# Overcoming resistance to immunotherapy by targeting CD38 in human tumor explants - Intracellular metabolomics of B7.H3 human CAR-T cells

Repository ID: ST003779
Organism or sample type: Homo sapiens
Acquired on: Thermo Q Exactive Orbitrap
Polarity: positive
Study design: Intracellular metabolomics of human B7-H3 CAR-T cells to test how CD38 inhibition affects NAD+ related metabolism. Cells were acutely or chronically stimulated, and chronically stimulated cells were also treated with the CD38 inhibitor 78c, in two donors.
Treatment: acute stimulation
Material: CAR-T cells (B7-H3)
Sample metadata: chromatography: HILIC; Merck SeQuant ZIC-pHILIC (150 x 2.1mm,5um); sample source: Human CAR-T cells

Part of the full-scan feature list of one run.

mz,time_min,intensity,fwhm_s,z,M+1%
103.087,1.95,3.8e6,7,-,-
86.097,1.97,4.2e6,43,-,-
180.066,1.97,4.0e6,8,1,9
225.196,1.98,5.2e6,12,1,16
336.156,1.98,3.8e6,9,1,18
335.106,2.00,7.0e7,8,1,18
160.043,2.00,5.2e7,8,1,6
176.071,2.00,2.8e7,8,1,10
357.088,2.00,2.2e7,8,1,18
380.164,2.00,4.7e6,8,1,22
114.037,2.00,4.3e6,8,-,-
252.098,2.00,3.6e6,12,1,11
373.062,2.00,3.5e6,8,1,19
438.170,2.00,3.3e6,8,1,22
245.103,2.04,7.9e6,10,1,13
220.108,2.04,6.3e6,10,1,12
274.274,2.04,3.5e6,17,1,17
343.296,2.06,3.8e6,13,1,22
309.127,2.08,6.5e6,8,1,19
222.124,2.08,3.3e6,10,1,13
228.160,2.10,6.3e7,9,1,13
226.180,2.10,6.3e6,7,1,16
244.191,2.10,3.6e6,7,1,16
232.108,2.12,2.6e7,10,1,12
230.093,2.14,1.1e7,9,1,12
151.050,2.14,6.8e6,7,1,9
271.117,2.14,6.5e6,8,1,15
249.135,2.16,2.2e8,8,1,13
73.076,2.16,8.1e6,8,-,-
190.098,2.16,7.9e6,8,1,13
231.124,2.16,6.7e6,9,1,16
207.124,2.16,4.3e6,8,1,10
250.132,2.16,3.2e6,7,-,-
261.135,2.18,4.8e6,7,1,14
190.119,2.18,4.8e6,7,-,-
151.087,2.18,4.8e6,10,1,7
167.082,2.20,7.0e7,9,-,-
192.160,2.20,2.6e7,8,1,10
239.149,2.20,8.0e6,6,1,11
183.077,2.20,6.5e6,9,1,8
248.103,2.20,5.4e6,12,1,13
352.133,2.20,4.4e6,6,1,17
296.124,2.20,3.4e6,20,1,15
247.119,2.22,1.8e7,10,1,13
250.119,2.22,1.3e7,17,1,14
325.103,2.22,3.4e6,9,-,-
178.098,2.25,1.6e7,12,1,10
104.107,2.29,5.4e6,16,1,5
195.123,2.31,1.2e7,15,1,8
208.108,2.31,6.2e6,21,1,10
270.109,2.31,4.0e6,20,-,-
169.061,2.33,1.0e7,13,1,8
240.070,2.37,4.0e6,23,1,11
114.092,2.41,4.3e6,14,1,7
167.082,2.43,6.9e7,23,-,-
239.066,2.43,3.7e7,23,-,-
195.077,2.43,6.1e6,22,1,12
206.093,2.45,7.8e6,22,1,11
182.093,2.47,5.3e6,14,1,9
169.097,2.51,1.4e7,14,1,8
181.026,2.51,6.6e6,10,1,6
104.071,2.56,5.5e6,24,1,4
172.133,2.56,4.6e6,26,-,-
197.092,2.58,8.1e6,20,1,9
125.071,2.60,3.7e7,15,1,7
124.087,2.66,2.4e7,5,1,6
85.076,2.66,8.0e6,6,-,-
103.087,2.68,3.1e6,6,-,-
155.082,2.70,3.9e7,29,1,8
185.092,2.70,2.6e7,28,1,10
170.045,2.70,9.7e6,16,1,9
171.077,2.70,8.2e6,14,1,7
151.097,2.70,6.4e6,15,-,-
188.056,2.70,4.2e6,20,1,9
167.082,2.72,7.4e7,13,1,9
124.063,2.72,4.2e7,15,1,7
188.093,2.82,4.5e6,15,1,10
111.055,2.83,1.3e7,12,1,6
213.087,2.83,9.0e6,38,-,-
186.076,2.83,5.7e6,34,1,11
266.114,2.83,4.0e6,22,1,13
232.082,2.89,3.9e6,15,-,-
195.077,2.91,1.1e7,15,1,11
166.098,2.93,3.7e8,43,1,9
149.071,2.93,4.4e7,44,1,9
190.098,2.93,2.4e7,24,1,10
128.052,2.93,5.2e6,10,-,-
167.095,2.93,3.7e6,13,-,-
157.061,2.93,3.5e6,17,-,-
102.055,2.95,3.6e7,10,1,5
73.076,2.97,3.6e7,5,-,-
112.087,2.97,2.2e7,5,-,-
98.071,2.97,1.7e7,5,-,-
97.076,2.97,1.1e7,5,-,-
101.071,2.97,9.6e6,5,-,-
137.082,2.97,8.1e6,5,-,-
154.098,2.97,7.8e6,17,1,8
83.061,2.97,7.4e6,50,1,5
182.093,2.97,6.2e6,21,1,9
110.071,2.97,6.0e6,8,-,-
151.098,2.97,5.7e6,5,-,-
122.071,2.97,5.3e6,5,-,-
85.076,2.97,4.5e6,3,-,-
193.109,2.97,4.4e6,5,-,-
155.093,2.97,4.1e6,6,-,-
179.093,2.97,4.0e6,5,-,-
113.071,2.97,4.0e6,5,-,-
164.082,2.97,3.9e6,40,-,-
115.087,2.97,3.8e6,5,-,-
152.082,2.97,3.8e6,13,1,6
145.097,2.97,3.7e6,6,-,-
126.103,2.97,3.7e6,5,-,-
117.066,2.97,3.6e6,6,-,-
169.109,2.97,3.5e6,5,-,-
168.113,2.97,3.4e6,5,-,-
87.092,2.97,3.3e6,6,-,-
207.124,2.97,3.3e6,5,-,-
127.087,2.97,3.3e6,5,-,-
139.098,2.97,3.3e6,5,-,-
163.098,2.97,3.2e6,5,-,-
124.059,2.99,5.0e6,5,-,-
141.066,2.99,3.4e6,8,-,-
243.098,3.01,6.3e7,16,1,10
134.081,3.01,3.7e7,15,1,6
231.098,3.01,4.4e6,13,1,12
167.095,3.01,3.3e6,8,1,12
123.056,3.05,1.2e8,10,1,7
73.076,3.11,1.8e7,5,-,-
112.087,3.11,1.0e7,5,-,-
98.071,3.11,8.0e6,5,-,-
140.082,3.11,7.6e6,13,-,-
97.076,3.11,5.5e6,10,-,-
101.071,3.11,5.1e6,5,-,-
137.082,3.11,4.3e6,5,-,-
151.098,3.11,3.4e6,5,-,-
90.055,3.13,5.1e6,13,-,-
211.072,3.13,4.3e6,15,1,9
246.170,3.13,3.5e6,21,-,-
200.056,3.14,5.5e6,17,1,9
141.066,3.16,1.1e7,14,1,6
188.080,3.16,5.8e6,27,1,11
355.064,3.16,5.5e6,14,-,-
192.087,3.20,3.6e7,14,1,8
120.066,3.20,1.5e7,15,1,5
85.076,3.20,7.4e6,5,-,-
113.071,3.20,6.2e6,5,-,-
136.087,3.20,5.9e6,20,1,9
103.087,3.20,3.7e6,5,-,-
184.108,3.26,1.3e7,16,1,9
232.082,3.32,1.2e7,14,1,11
113.071,3.32,1.2e7,10,1,6
187.072,3.32,8.5e6,16,1,7
140.071,3.32,6.4e6,12,-,-
288.119,3.38,9.9e6,17,1,12
170.045,3.44,3.8e6,20,-,-
194.093,3.45,5.2e6,26,1,11
98.071,3.51,4.9e6,7,-,-
88.076,3.51,4.4e6,22,1,4
222.098,3.57,3.6e6,15,-,-
169.061,3.59,2.3e7,14,1,8
95.061,3.59,5.4e6,6,-,-
185.092,3.61,4.9e7,36,1,8
202.071,3.61,1.5e7,15,1,9
184.061,3.61,8.8e6,14,1,8
200.056,3.65,7.5e6,10,1,8
85.076,3.65,5.6e6,5,-,-
113.071,3.69,9.5e7,13,1,6
95.061,3.69,6.5e6,9,1,5
109.076,3.69,5.4e6,22,1,6
98.071,3.69,4.8e6,8,-,-
199.081,3.69,3.8e6,14,1,6
127.087,3.71,9.9e7,22,1,7
170.081,3.71,9.0e6,15,1,10
171.077,3.76,1.5e7,16,1,7
195.077,3.76,3.6e6,22,-,-
143.082,3.78,1.7e7,16,1,7
85.076,3.80,5.0e6,7,-,-
73.076,3.86,2.5e7,5,1,3
112.087,3.86,2.3e7,5,1,4
98.072,3.86,1.5e7,5,-,-
140.082,3.86,1.0e7,5,-,-
101.071,3.86,9.7e6,5,-,-
137.082,3.86,9.5e6,5,-,-
97.076,3.86,9.3e6,5,-,-
151.098,3.86,7.1e6,5,-,-
122.072,3.86,6.9e6,5,-,-
154.098,3.86,6.4e6,5,-,-
170.093,3.86,5.9e6,16,1,7
110.072,3.86,5.8e6,5,-,-
136.087,3.86,5.6e6,5,-,-
125.071,3.86,5.6e6,13,-,-
179.093,3.86,4.5e6,5,-,-
163.098,3.86,4.4e6,5,-,-
193.109,3.86,4.2e6,5,-,-
155.093,3.86,4.0e6,5,-,-
115.087,3.86,3.8e6,5,-,-
181.109,3.86,3.7e6,5,-,-
168.114,3.86,3.6e6,5,-,-
144.113,3.86,3.5e6,5,-,-
145.097,3.86,3.5e6,5,-,-
